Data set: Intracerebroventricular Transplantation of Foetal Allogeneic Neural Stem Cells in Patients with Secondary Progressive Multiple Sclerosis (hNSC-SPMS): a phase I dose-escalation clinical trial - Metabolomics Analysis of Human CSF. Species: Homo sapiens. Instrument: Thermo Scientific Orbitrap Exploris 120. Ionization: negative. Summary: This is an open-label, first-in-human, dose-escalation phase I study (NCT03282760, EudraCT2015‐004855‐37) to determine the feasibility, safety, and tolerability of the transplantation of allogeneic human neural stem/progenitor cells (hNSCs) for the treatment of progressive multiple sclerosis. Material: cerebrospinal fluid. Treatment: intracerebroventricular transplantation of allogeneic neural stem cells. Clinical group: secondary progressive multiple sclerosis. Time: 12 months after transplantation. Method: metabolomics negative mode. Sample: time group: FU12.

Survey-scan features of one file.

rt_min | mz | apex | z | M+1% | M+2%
2.64 | 786.1447 | 8.8e4 | - | - | -
2.64 | 113.9896 | 8.1e4 | - | - | -
2.64 | 160.9373 | 7.7e4 | - | - | -
2.64 | 949.1416 | 7.6e4 | - | - | -
2.64 | 731.0475 | 7.6e4 | - | - | -
2.64 | 681.2965 | 3.4e5 | - | - | -
2.64 | 753.2265 | 2.4e5 | 1 | 59 | -
2.64 | 698.2866 | 2.2e5 | - | - | -
2.64 | 863.0733 | 2.0e5 | - | - | -
2.64 | 749.1328 | 1.7e5 | - | - | -
2.64 | 652.0501 | 1.4e5 | - | - | -
2.64 | 825.1423 | 1.1e5 | 1 | 81 | 52
2.64 | 537.1144 | 1.6e5 | - | - | -
2.64 | 118.9183 | 1.3e5 | - | - | -
2.64 | 418.3440 | 1.2e5 | - | - | -
2.64 | 793.1426 | 6.9e4 | - | - | -
2.65 | 569.4968 | 2.5e5 | - | - | -
2.65 | 786.1099 | 8.5e4 | - | - | -
2.65 | 808.1331 | 8.5e5 | 1 | 46 | -
2.65 | 789.1446 | 5.8e5 | - | - | -
2.65 | 674.1285 | 4.8e5 | 1 | 33 | 28
2.65 | 298.0464 | 4.0e5 | - | - | -
2.65 | 315.0579 | 2.9e5 | - | - | -
2.65 | 819.1366 | 1.8e5 | - | - | -
2.65 | 933.1292 | 1.5e5 | - | - | -
2.65 | 864.0736 | 1.3e5 | - | - | -
2.65 | 387.2753 | 1.2e5 | - | - | -
2.65 | 298.0508 | 1.1e5 | - | - | -
2.65 | 611.1333 | 1.1e5 | - | - | -
2.65 | 731.0848 | 7.1e4 | - | - | -
2.66 | 647.1097 | 1.2e6 | 1 | 48 | 61
2.66 | 65.0145 | 5.2e5 | - | - | -
2.66 | 299.0441 | 3.4e5 | - | - | -
2.66 | 861.0748 | 3.2e5 | 1 | 79 | -
2.66 | 125.9003 | 2.4e5 | - | - | -
2.66 | 787.1457 | 6.8e4 | - | - | -
2.66 | 634.0585 | 6.5e4 | - | - | -
2.66 | 725.0870 | 1.2e6 | 1 | 63 | 79
2.66 | 537.1321 | 6.6e5 | 1 | 33 | -
2.66 | 752.1057 | 2.6e5 | - | - | -
2.66 | 597.0812 | 2.4e5 | - | - | -
2.66 | 809.0441 | 1.2e5 | - | - | -
2.67 | 375.2753 | 5.7e5 | 1 | 20 | -
2.67 | 477.1110 | 2.7e5 | - | - | -
2.67 | 351.2306 | 2.0e5 | - | - | -
2.67 | 509.0100 | 1.0e5 | - | - | -
2.67 | 157.0871 | 8.1e4 | - | - | -
2.67 | 266.1513 | 6.9e4 | - | - | -
2.67 | 513.0878 | 5.5e5 | 1 | 27 | 49
2.67 | 463.3278 | 2.0e5 | - | - | -
2.67 | 133.9917 | 8.5e4 | - | - | -
2.68 | 753.1045 | 2.8e5 | 1 | 55 | 39
2.68 | 663.0528 | 2.2e5 | - | - | -
2.68 | 581.0496 | 2.2e5 | - | - | -
2.68 | 101.0244 | 1.5e5 | - | - | -
2.68 | 365.0882 | 1.1e5 | - | - | -
2.68 | 372.2940 | 1.0e5 | - | - | -
2.68 | 657.0479 | 9.3e4 | - | - | -
2.68 | 359.0476 | 9.2e4 | - | - | -
2.68 | 112.0153 | 8.3e4 | - | - | -
2.68 | 126.9050 | 6.7e5 | - | - | -
2.68 | 521.1373 | 6.1e5 | 1 | 29 | -
2.68 | 221.1214 | 5.1e5 | - | - | -
2.68 | 88.0040 | 4.7e5 | - | - | -
2.68 | 143.9915 | 4.6e5 | - | - | -
2.68 | 749.0769 | 2.4e5 | - | - | -
2.68 | 149.0608 | 1.8e5 | - | - | -
2.68 | 156.0014 | 1.5e5 | - | - | -
2.68 | 156.9909 | 1.5e5 | - | - | -
2.68 | 112.9992 | 1.4e5 | - | - | -
2.68 | 174.8872 | 1.2e5 | - | - | -
2.68 | 156.9124 | 1.2e5 | - | - | -
2.68 | 179.0562 | 1.1e5 | - | - | -
2.68 | 283.0672 | 1.0e5 | - | - | -
2.68 | 160.9374 | 9.3e4 | - | - | -
2.68 | 173.0819 | 7.6e4 | - | - | -
2.68 | 239.0776 | 1.5e6 | 1 | 10 | -
2.68 | 623.2057 | 1.5e6 | 1 | 57 | 32
2.68 | 118.9269 | 1.2e6 | - | - | -
2.68 | 374.1169 | 1.2e6 | 1 | 18 | -
2.68 | 89.0244 | 8.5e5 | - | - | -
2.68 | 659.0271 | 6.4e5 | 1 | 60 | 35
2.68 | 281.0702 | 6.3e5 | - | - | -
2.68 | 315.0930 | 6.2e5 | - | - | -
2.68 | 283.2643 | 6.2e5 | 1 | 17 | -
2.68 | 297.1531 | 6.2e5 | - | - | -
2.68 | 299.0988 | 6.0e5 | - | - | -
2.68 | 127.0013 | 4.6e5 | - | - | -
2.68 | 593.1769 | 4.1e5 | - | - | -
2.68 | 375.1140 | 3.9e5 | - | - | -
2.68 | 275.0544 | 3.8e5 | - | - | -
2.68 | 94.9807 | 3.7e5 | - | - | -
2.68 | 119.9470 | 3.6e5 | - | - | -
2.68 | 785.0538 | 3.3e5 | 1 | 69 | 82
2.68 | 103.0401 | 3.2e5 | - | - | -
2.68 | 317.0369 | 3.2e5 | - | - | -
2.68 | 594.1778 | 2.7e5 | - | - | -
2.68 | 130.9573 | 2.7e5 | - | - | -
2.68 | 163.0401 | 2.6e5 | - | - | -
2.68 | 118.9696 | 2.4e5 | - | - | -
2.68 | 408.9980 | 2.3e5 | - | - | -
2.68 | 146.9660 | 2.2e5 | - | - | -
2.68 | 449.0980 | 2.2e5 | - | - | -
2.68 | 129.0557 | 2.2e5 | - | - | -
2.68 | 167.0201 | 2.1e5 | - | - | -
2.68 | 92.9280 | 2.1e5 | - | - | -
2.68 | 215.0328 | 2.1e5 | - | - | -
2.68 | 408.2691 | 2.0e5 | - | - | -
2.68 | 94.9251 | 2.0e5 | - | - | -
2.68 | 172.9580 | 2.0e5 | - | - | -
2.68 | 655.0688 | 2.0e5 | - | - | -
2.68 | 121.0295 | 1.9e5 | - | - | -
2.68 | 161.9136 | 1.9e5 | - | - | -
2.68 | 256.2363 | 1.7e5 | - | - | -
2.68 | 285.0832 | 1.5e5 | - | - | -
2.68 | 277.0514 | 1.5e5 | - | - | -
2.68 | 391.1251 | 1.5e5 | - | - | -
2.68 | 410.9953 | 1.5e5 | - | - | -
2.68 | 293.1793 | 1.4e5 | - | - | -
2.68 | 392.3175 | 1.4e5 | - | - | -
2.68 | 171.1391 | 1.4e5 | - | - | -
2.68 | 241.2173 | 1.4e5 | - | - | -
2.68 | 469.2927 | 1.3e5 | - | - | -
2.68 | 171.1027 | 1.3e5 | - | - | -
2.68 | 282.0698 | 1.3e5 | - | - | -
2.68 | 240.0772 | 1.3e5 | - | - | -
2.68 | 221.0669 | 1.3e5 | - | - | -
2.68 | 255.0877 | 1.2e5 | - | - | -
2.68 | 390.0761 | 1.2e5 | - | - | -
2.68 | 136.9912 | 1.2e5 | - | - | -
2.68 | 613.5597 | 1.2e5 | - | - | -
2.68 | 377.0580 | 1.2e5 | - | - | -
2.68 | 179.0350 | 1.2e5 | - | - | -
2.68 | 121.9440 | 1.1e5 | - | - | -
2.68 | 509.2612 | 1.1e5 | - | - | -
2.68 | 612.3866 | 1.1e5 | - | - | -
2.68 | 751.0763 | 9.8e4 | - | - | -
2.68 | 426.1873 | 9.8e4 | - | - | -
2.68 | 75.0088 | 9.6e4 | - | - | -
2.68 | 114.0197 | 8.7e4 | - | - | -
2.68 | 779.5715 | 8.3e4 | - | - | -
2.68 | 143.0714 | 8.1e4 | - | - | -
2.68 | 354.1050 | 8.0e4 | - | - | -
2.68 | 116.0353 | 7.5e4 | - | - | -
2.68 | 102.9568 | 7.2e4 | - | - | -
2.69 | 731.0668 | 1.1e6 | 1 | 62 | 43
2.69 | 227.2017 | 9.3e5 | - | - | -
2.69 | 349.0728 | 7.1e5 | 1 | 19 | -
2.69 | 392.3094 | 3.0e5 | - | - | -
2.69 | 128.0353 | 2.8e5 | - | - | -
2.69 | 348.0747 | 2.3e5 | - | - | -
2.69 | 326.1877 | 2.0e5 | - | - | -
2.69 | 89.0420 | 1.8e5 | - | - | -
2.69 | 93.0207 | 1.4e5 | - | - | -
2.69 | 309.2048 | 1.3e5 | - | - | -
2.69 | 281.2486 | 1.3e5 | - | - | -
2.69 | 157.1235 | 1.3e5 | - | - | -
2.69 | 159.0664 | 1.2e5 | - | - | -
2.69 | 187.0976 | 1.1e5 | - | - | -
2.69 | 669.1205 | 1.1e5 | - | - | -
2.69 | 313.1643 | 1.0e5 | - | - | -
2.69 | 549.2896 | 9.8e4 | - | - | -
2.69 | 375.0422 | 9.5e4 | - | - | -
2.69 | 495.3178 | 8.4e4 | - | - | -
2.69 | 701.5397 | 7.8e4 | - | - | -
2.69 | 383.1567 | 7.6e4 | - | - | -
2.69 | 269.2487 | 6.8e4 | - | - | -
2.69 | 431.0872 | 5.7e5 | 1 | 18 | 19
2.69 | 248.0799 | 4.9e5 | - | - | -
2.69 | 507.0309 | 1.6e5 | - | - | -
2.69 | 418.3255 | 7.5e4 | - | - | -
2.69 | 846.6221 | 6.9e4 | - | - | -
2.70 | 821.1166 | 1.2e6 | 1 | 74 | 65
2.70 | 463.0590 | 4.5e5 | 1 | 23 | -
2.70 | 445.0847 | 2.5e5 | 1 | 30 | -
2.70 | 589.0856 | 2.3e5 | - | - | -
2.70 | 315.0579 | 1.9e5 | - | - | -
2.70 | 884.1123 | 1.5e5 | - | - | -
2.70 | 647.1097 | 1.3e5 | 1 | 53 | -
2.70 | 525.1121 | 7.4e4 | - | - | -
2.70 | 135.9451 | 7.2e4 | - | - | -
2.70 | 224.8035 | 6.8e4 | - | - | -
2.70 | 300.0256 | 8.1e5 | - | - | -
2.70 | 857.0932 | 7.9e5 | 1 | 80 | 100
2.70 | 389.0765 | 4.9e5 | - | - | -
2.70 | 431.0326 | 2.8e5 | 1 | 30 | -
2.70 | 340.2032 | 1.1e5 | - | - | -
2.70 | 585.1276 | 1.0e5 | - | - | -
2.70 | 651.0866 | 8.5e4 | - | - | -
2.71 | 656.0682 | 9.4e4 | - | - | -
2.71 | 598.0814 | 9.2e4 | - | - | -
2.71 | 599.0775 | 9.2e4 | - | - | -
2.71 | 634.0581 | 7.3e4 | - | - | -
2.71 | 717.1051 | 7.8e5 | 1 | 49 | 41
2.71 | 789.0350 | 5.3e5 | 1 | 66 | 48
2.71 | 136.8632 | 3.7e5 | - | - | -
2.71 | 595.1019 | 1.4e5 | - | - | -
2.71 | 201.9061 | 1.3e5 | - | - | -
2.71 | 753.1028 | 1.3e5 | - | - | -
2.71 | 522.1014 | 8.7e4 | - | - | -
2.72 | 521.0829 | 1.1e6 | 1 | 34 | -
2.72 | 649.0892 | 1.5e5 | - | - | -
2.72 | 524.0803 | 9.7e4 | - | - | -
2.72 | 223.0823 | 8.7e4 | - | - | -
2.72 | 649.0527 | 1.8e5 | - | - | -
2.72 | 613.0757 | 1.6e5 | - | - | -
2.72 | 217.8539 | 7.9e4 | - | - | -
2.73 | 519.1036 | 1.4e6 | 1 | 39 | 24
2.73 | 645.1304 | 4.6e5 | - | - | -
2.73 | 167.8367 | 1.3e5 | - | - | -
2.73 | 351.0522 | 8.2e4 | - | - | -
2.73 | 84.9512 | 8.2e4 | - | - | -
2.73 | 168.9894 | 7.4e4 | - | - | -
2.73 | 901.1807 | 7.2e4 | - | - | -
2.73 | 351.2307 | 5.0e5 | - | - | -
2.73 | 353.2277 | 1.8e5 | - | - | -
2.73 | 331.1586 | 1.4e5 | - | - | -
2.73 | 393.2960 | 8.3e4 | - | - | -
2.73 | 133.9918 | 8.0e4 | - | - | -
2.73 | 446.2416 | 7.7e4 | - | - | -
2.73 | 463.3278 | 6.5e5 | 1 | 24 | -
2.73 | 701.5942 | 5.4e5 | 1 | 40 | -
2.73 | 323.1896 | 5.3e5 | - | - | -
2.73 | 439.2833 | 3.4e5 | - | - | -
2.73 | 361.2594 | 2.0e5 | 1 | 22 | -
2.73 | 303.2330 | 1.9e5 | - | - | -
2.73 | 441.2801 | 1.1e5 | - | - | -
2.74 | 896.1833 | 1.1e6 | 1 | 79 | 70
2.74 | 309.2048 | 7.2e5 | 1 | 16 | -
2.74 | 635.4746 | 4.4e5 | 1 | 37 | -
2.74 | 785.0539 | 3.0e5 | 1 | 55 | 82
2.74 | 952.1249 | 2.4e5 | - | - | -
2.74 | 285.1605 | 1.5e5 | - | - | -
2.74 | 147.0187 | 7.3e4 | - | - | -
2.74 | 748.1345 | 5.2e5 | 1 | 20 | -
2.74 | 647.1276 | 3.3e5 | 1 | 53 | 26
2.74 | 953.1231 | 2.7e5 | 1 | 56 | -
2.74 | 646.1309 | 2.4e5 | - | - | -
2.74 | 951.1249 | 2.2e5 | - | - | -
2.74 | 685.1151 | 2.0e5 | 1 | 62 | 51
2.74 | 417.3221 | 1.9e5 | - | - | -
2.74 | 672.1492 | 1.7e5 | 1 | 35 | -
2.74 | 837.1864 | 1.6e5 | - | - | -
2.74 | 512.3619 | 1.5e5 | - | - | -
2.74 | 749.0768 | 1.0e5 | - | - | -
2.74 | 779.5708 | 1.0e5 | - | - | -
2.74 | 74.9907 | 9.0e4 | - | - | -
2.74 | 317.1067 | 7.7e4 | - | - | -
2.74 | 825.1433 | 7.6e4 | - | - | -
2.74 | 669.1750 | 6.6e4 | - | - | -
2.74 | 341.1963 | 6.6e4 | - | - | -
2.75 | 372.0647 | 1.3e6 | 1 | 11 | 13
2.75 | 373.0627 | 8.5e5 | 1 | 20 | 9
2.75 | 609.1537 | 1.9e5 | - | - | -
2.75 | 93.0199 | 1.5e5 | - | - | -
2.75 | 611.1512 | 8.4e4 | - | - | -
2.75 | 614.0758 | 7.4e4 | - | - | -
2.75 | 300.0256 | 7.3e5 | - | - | -
2.75 | 301.0232 | 4.3e5 | - | - | -
2.75 | 725.0872 | 2.7e5 | 1 | 60 | 77
2.75 | 89.0421 | 9.5e4 | - | - | -
2.75 | 739.1022 | 9.2e4 | - | - | -
2.75 | 114.9493 | 7.3e4 | - | - | -
2.75 | 247.0440 | 6.6e4 | - | - | -
2.76 | 599.0602 | 2.4e5 | 1 | 50 | 33
2.76 | 315.0820 | 1.9e5 | - | - | -
2.76 | 226.0248 | 1.4e5 | - | - | -
2.76 | 797.1262 | 1.3e5 | 1 | 59 | 103
2.76 | 387.0972 | 1.2e5 | - | - | -
2.76 | 74.9906 | 1.1e5 | - | - | -
2.76 | 657.1020 | 1.0e5 | - | - | -
2.76 | 316.0793 | 9.3e4 | - | - | -
2.76 | 505.0515 | 6.8e4 | - | - | -
2.76 | 166.0441 | 4.3e5 | - | - | -
2.76 | 660.0767 | 3.5e5 | 1 | 41 | 38
2.76 | 875.1599 | 2.1e5 | - | - | -
2.76 | 315.0579 | 1.7e5 | - | - | -
2.76 | 603.0860 | 1.3e5 | - | - | -
2.76 | 150.0092 | 9.9e4 | - | - | -
2.76 | 321.0627 | 8.9e4 | - | - | -
2.76 | 838.1862 | 7.6e4 | - | - | -
2.76 | 119.0350 | 6.5e4 | - | - | -
2.77 | 567.0884 | 1.2e6 | 1 | 45 | 30
2.77 | 561.0528 | 6.6e5 | 1 | 28 | -
2.77 | 167.0201 | 1.5e5 | - | - | -
2.77 | 892.2314 | 1.4e5 | - | - | -
2.77 | 891.2303 | 1.3e5 | - | - | -
2.77 | 880.2144 | 1.1e5 | - | - | -
2.77 | 151.0065 | 8.0e4 | - | - | -
2.77 | 595.1017 | 6.0e5 | 1 | 44 | 35
2.77 | 316.0745 | 2.3e5 | - | - | -
2.77 | 158.8709 | 7.7e4 | - | - | -
2.78 | 523.0622 | 1.5e6 | - | - | -
2.78 | 302.9850 | 6.6e5 | - | - | -
2.78 | 451.0570 | 4.4e5 | - | - | -
2.78 | 529.0671 | 4.1e5 | - | - | -
2.78 | 435.0455 | 3.6e5 | - | - | -
2.78 | 242.0560 | 3.2e5 | - | - | -
2.78 | 657.0481 | 2.0e5 | - | - | -
2.78 | 93.0206 | 1.5e5 | - | - | -
2.78 | 66.0098 | 1.4e5 | - | - | -
2.78 | 917.0593 | 1.0e5 | - | - | -
2.78 | 243.0533 | 9.9e4 | - | - | -
2.78 | 134.8947 | 9.0e5 | - | - | -
2.79 | 511.1152 | 5.2e5 | - | - | -
2.79 | 595.1197 | 1.2e6 | - | - | -
2.79 | 449.0436 | 8.7e5 | - | - | -
2.79 | 603.1404 | 5.5e5 | - | - | -
2.79 | 579.0524 | 4.6e5 | - | - | -
2.79 | 136.8917 | 3.2e5 | - | - | -
2.80 | 683.1727 | 1.4e6 | 1 | 60 | 37
2.80 | 550.1273 | 1.1e6 | - | - | -
2.80 | 551.1482 | 1.1e6 | 1 | 29 | -
2.80 | 80.9168 | 6.9e5 | - | - | -
2.80 | 449.0979 | 5.3e5 | - | - | -
2.80 | 905.2284 | 4.5e5 | - | - | -
2.80 | 120.0316 | 3.6e5 | - | - | -
2.80 | 565.1637 | 3.5e5 | - | - | -
2.80 | 582.1179 | 3.0e5 | - | - | -
2.80 | 125.9002 | 2.4e5 | - | - | -
2.80 | 727.6101 | 8.0e5 | - | - | -
2.81 | 715.3406 | 1.2e6 | 1 | 69 | -
2.81 | 445.0845 | 1.0e6 | 1 | 33 | 31
2.81 | 661.4901 | 7.0e5 | 1 | 37 | -
2.81 | 335.2205 | 6.2e5 | - | - | -
2.81 | 450.0440 | 3.4e5 | - | - | -
2.81 | 396.3482 | 3.5e5 | - | - | -
2.81 | 135.9710 | 2.4e5 | - | - | -
2.82 | 879.2140 | 3.5e5 | - | - | -
2.82 | 599.0603 | 2.7e5 | - | - | -
2.82 | 444.2448 | 2.8e5 | - | - | -
2.82 | 519.3908 | 2.8e5 | - | - | -
2.82 | 701.5213 | 2.5e5 | - | - | -
2.82 | 255.2330 | 9.8e5 | - | - | -
2.82 | 731.0665 | 6.3e5 | 1 | 59 | 54
2.82 | 429.1949 | 6.0e5 | - | - | -
2.82 | 473.3850 | 4.3e5 | 1 | 33 | -
2.82 | 65.0145 | 3.7e5 | - | - | -
2.82 | 88.0040 | 3.0e5 | - | - | -
2.82 | 283.2644 | 3.0e5 | - | - | -
2.82 | 617.4821 | 2.2e5 | - | - | -
2.82 | 923.3993 | 1.7e5 | - | - | -
2.82 | 227.2018 | 1.5e5 | - | - | -
2.83 | 894.2055 | 1.4e6 | 1 | 72 | 57
2.83 | 593.3731 | 3.6e5 | 1 | 47 | -
2.83 | 611.3835 | 2.1e5 | - | - | -
2.83 | 810.0446 | 2.0e5 | - | - | -
2.83 | 809.0441 | 2.0e5 | - | - | -
2.83 | 823.1149 | 1.4e5 | - | - | -
2.83 | 812.0722 | 1.2e5 | - | - | -
2.83 | 881.2136 | 9.6e4 | - | - | -
2.83 | 659.0270 | 1.3e6 | 1 | 64 | 52
2.83 | 785.0537 | 8.2e5 | 1 | 63 | 63
2.83 | 239.0771 | 7.5e5 | - | - | -
2.83 | 587.3391 | 5.4e5 | - | - | -
2.83 | 891.2311 | 2.5e5 | 1 | 87 | 61
2.83 | 701.5942 | 2.4e5 | - | - | -
2.83 | 805.1038 | 2.4e5 | - | - | -
2.83 | 417.3221 | 1.9e5 | - | - | -
2.83 | 172.9579 | 1.8e5 | - | - | -
2.83 | 750.0770 | 1.4e5 | - | - | -
2.83 | 653.4587 | 9.1e4 | - | - | -
2.84 | 639.1278 | 1.2e6 | 1 | 43 | 31
2.84 | 877.2155 | 6.5e5 | 1 | 73 | -
2.84 | 279.2330 | 6.4e5 | - | - | -
2.84 | 248.0798 | 3.3e5 | - | - | -
2.84 | 512.3619 | 3.1e5 | - | - | -
2.84 | 376.2972 | 3.1e5 | - | - | -
2.84 | 537.0776 | 3.1e5 | - | - | -
2.84 | 789.0495 | 2.9e5 | - | - | -
2.84 | 677.5496 | 2.6e5 | 1 | 64 | 40
2.84 | 589.3363 | 2.2e5 | - | - | -
2.84 | 161.0456 | 2.0e5 | - | - | -
2.84 | 387.0971 | 1.8e5 | - | - | -
2.84 | 82.9541 | 1.4e5 | - | - | -
2.84 | 94.9808 | 1.4e5 | - | - | -
2.84 | 449.0610 | 1.4e5 | - | - | -
2.84 | 534.3541 | 1.3e5 | - | - | -
2.84 | 597.0999 | 9.2e4 | - | - | -
2.84 | 367.2618 | 5.2e5 | - | - | -
2.84 | 391.3059 | 4.9e5 | - | - | -
2.84 | 221.1214 | 4.4e5 | - | - | -
2.84 | 613.0755 | 3.9e5 | 1 | 42 | -
2.84 | 858.0928 | 3.0e5 | - | - | -
2.84 | 166.9937 | 2.7e5 | - | - | -
2.84 | 366.2681 | 2.4e5 | - | - | -
2.84 | 423.0740 | 2.3e5 | - | - | -
2.84 | 739.1026 | 2.3e5 | - | - | -
2.84 | 636.1279 | 1.3e5 | - | - | -
2.84 | 118.0160 | 9.4e4 | - | - | -
2.85 | 798.1268 | 8.9e4 | - | - | -
2.85 | 419.1512 | 1.8e5 | - | - | -
2.86 | 241.2173 | 1.0e6 | - | - | -
2.86 | 241.0392 | 8.8e5 | - | - | -
2.86 | 155.0018 | 8.1e5 | - | - | -
2.86 | 299.0987 | 6.3e5 | - | - | -
2.86 | 93.0013 | 5.4e5 | - | - | -
2.86 | 285.0653 | 4.6e5 | - | - | -
2.86 | 407.2655 | 4.6e5 | - | - | -
2.86 | 277.0515 | 4.1e5 | - | - | -
